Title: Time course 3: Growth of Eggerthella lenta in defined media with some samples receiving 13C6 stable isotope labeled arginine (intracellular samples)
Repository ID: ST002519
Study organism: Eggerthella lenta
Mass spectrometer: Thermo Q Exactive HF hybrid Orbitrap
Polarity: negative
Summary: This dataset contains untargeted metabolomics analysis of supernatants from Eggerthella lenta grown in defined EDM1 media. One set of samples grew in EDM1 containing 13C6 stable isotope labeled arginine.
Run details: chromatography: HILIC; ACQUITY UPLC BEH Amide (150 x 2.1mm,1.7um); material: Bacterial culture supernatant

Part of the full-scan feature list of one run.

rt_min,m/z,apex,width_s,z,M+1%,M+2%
7.45,229.9010,3.2e4,11,-,-,-
7.45,219.8455,3.0e4,11,-,-,-
7.45,134.9227,2.9e4,15,-,-,-
7.45,142.9818,2.7e4,10,-,-,-
7.45,174.9561,2.3e4,24,-,-,-
7.45,90.9336,2.1e4,11,-,-,-
7.45,117.0422,2.0e4,50,-,-,-
7.45,325.8626,2.0e4,11,-,-,-
7.45,144.9343,1.6e4,27,-,-,-
7.45,198.8645,1.5e4,11,-,-,-
7.47,115.9430,1.8e5,7,1,13,-
7.47,285.9087,1.1e5,12,-,-,-
7.47,96.9697,7.8e4,25,-,-,-
7.47,275.8800,5.5e4,12,-,-,-
7.47,100.9261,5.3e4,14,-,-,-
7.47,116.9063,4.2e4,11,-,-,-
7.47,214.8798,3.8e4,13,-,-,-
7.47,100.9401,2.5e4,12,-,-,-
7.47,116.9439,2.4e4,30,-,-,-
7.47,188.9332,2.1e4,12,-,-,-
7.47,237.8713,1.6e4,17,-,-,-
7.47,114.0561,1.5e4,5,-,-,-
7.47,231.8712,1.5e4,11,-,-,-
7.47,164.0353,1.4e4,12,-,-,-
7.48,146.9659,1.7e5,9,-,-,-
7.48,115.9166,7.7e4,7,-,-,-
7.48,73.0295,4.3e4,35,-,-,-
7.48,161.9137,4.2e4,11,-,-,-
7.48,277.8769,2.2e4,11,-,-,-
7.48,101.9525,1.8e4,30,-,-,-
7.48,101.9376,1.7e4,6,-,-,-
7.48,128.0627,1.6e4,8,-,-,-
7.48,61.9976,1.6e4,13,-,-,-
7.49,223.9087,1.1e5,14,-,-,-
7.49,115.9161,9.8e4,8,-,-,-
7.49,171.9106,2.3e4,12,-,-,-
7.49,259.8164,1.5e4,9,-,-,-
7.50,170.8333,1.4e4,10,-,-,-
7.51,115.9256,7.8e4,13,-,-,-
7.51,100.9379,5.1e4,15,-,-,-
7.51,403.8789,2.8e4,8,-,-,-
7.51,194.9243,2.5e4,13,-,-,-
7.51,286.9090,1.4e4,6,-,-,-
7.53,115.9448,9.0e4,3,-,-,-
7.53,201.9062,3.1e4,11,-,-,-
7.53,313.8368,2.5e4,10,-,-,-
7.53,98.9720,2.5e4,17,-,-,-
7.53,174.8872,2.3e4,19,-,-,-
7.53,353.8964,2.2e4,8,-,-,-
7.53,221.8426,2.1e4,11,-,-,-
7.53,136.8628,2.1e4,5,-,-,-
7.53,160.8421,2.0e4,11,-,-,-
7.53,172.8679,1.9e4,8,-,-,-
7.53,260.9164,1.8e4,12,-,-,-
7.53,169.8341,1.7e4,6,-,-,-
7.53,256.8466,1.7e4,11,-,-,-
7.53,162.8391,1.6e4,12,-,-,-
7.53,112.9645,1.6e4,8,-,-,-
7.53,182.8966,1.4e4,9,-,-,-
7.53,257.9137,1.4e4,11,-,-,-
7.53,101.9155,1.4e4,6,-,-,-
7.55,239.9032,7.5e4,12,-,-,-
7.55,132.8679,6.4e4,11,-,-,-
7.55,192.9114,3.8e4,17,-,-,-
7.55,240.8710,2.2e4,14,-,-,-
7.55,136.9098,2.1e4,11,-,-,-
7.55,170.8709,2.1e4,11,-,-,-
7.55,311.8338,1.8e4,9,-,-,-
7.56,146.9386,1.2e5,14,-,-,-
7.56,273.8912,1.1e5,14,-,-,-
7.56,195.9058,1.1e5,18,1,9,-
7.56,116.9514,5.8e4,4,-,-,-
7.56,258.9160,4.1e4,12,-,-,-
7.56,196.9030,3.4e4,17,-,-,-
7.56,119.9470,3.2e4,15,-,-,-
7.56,164.9570,2.8e4,14,-,-,-
7.56,116.9334,2.6e4,3,-,-,-
7.56,95.9762,2.3e4,19,-,-,-
7.56,289.8858,2.2e4,10,-,-,-
7.56,117.0431,2.1e4,19,-,-,-
7.56,342.8774,1.8e4,13,-,-,-
7.56,238.8702,1.6e4,13,-,-,-
7.56,410.8653,1.5e4,9,-,-,-
7.56,299.9193,1.5e4,6,-,-,-
7.56,117.0215,1.4e4,14,-,-,-
7.57,100.9519,1.1e5,4,-,-,-
7.57,102.9568,8.1e4,14,-,-,-
7.57,184.9159,6.6e4,14,-,-,-
7.57,104.9538,3.3e4,6,-,-,-
7.57,272.8834,1.9e4,5,-,-,-
7.57,208.9348,1.9e4,6,-,-,-
7.57,114.0197,1.8e4,17,-,-,-
7.57,197.9632,1.8e4,9,-,-,-
7.57,234.8722,1.6e4,12,-,-,-
7.57,201.9577,1.5e4,7,-,-,-
7.58,133.0506,6.9e4,9,-,-,-
7.58,264.9345,4.0e4,12,-,-,-
7.58,259.9865,1.4e4,3,-,-,-
7.58,252.9036,1.4e4,10,-,-,-
7.60,172.9579,8.5e4,6,-,-,-
